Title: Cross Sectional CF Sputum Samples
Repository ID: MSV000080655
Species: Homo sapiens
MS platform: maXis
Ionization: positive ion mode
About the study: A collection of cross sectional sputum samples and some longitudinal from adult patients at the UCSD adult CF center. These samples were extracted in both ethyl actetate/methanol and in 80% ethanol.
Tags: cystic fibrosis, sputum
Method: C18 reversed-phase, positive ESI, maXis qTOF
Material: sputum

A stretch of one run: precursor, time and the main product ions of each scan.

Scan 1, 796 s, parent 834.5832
peak_mz: 146.9801 184.0740 226.9491 651.5219 652.5287 747.4937 766.5676 775.5128 832.5747 834.5916
Int.: 45.4 100.0 24.9 27.4 31.6 29.9 39.2 35.0 35.5 46.2

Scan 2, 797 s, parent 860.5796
peak_mz: 146.9786 184.0735 207.9942 283.0179 725.5540 733.5101 790.5530 794.5745 796.5893 802.5306
Int.: 14.7 100.0 17.0 15.6 19.0 18.3 17.3 20.9 14.9 15.8

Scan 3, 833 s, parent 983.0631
peak_mz: 112.0543 122.0574 176.0860 337.0925 661.5917 921.6227 922.0130 922.0916 923.0131 924.0256
Int.: 12.1 11.7 11.7 12.3 17.8 13.8 100.0 22.5 39.1 12.1

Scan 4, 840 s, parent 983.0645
peak_mz: 132.9917 336.2168 436.3044 620.7629 624.6819 774.5971 855.6882 922.0060 923.0143 944.0010
Int.: 11.0 8.1 13.0 9.5 8.9 9.5 9.5 100.0 17.6 8.3

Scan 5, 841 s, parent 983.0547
peak_mz: 97.0382 572.9923 580.9186 698.6075 797.7773 825.5158 921.9990 922.1500 923.0109 923.9813
Int.: 13.6 14.8 13.8 12.1 13.1 14.1 100.0 16.9 56.4 12.9
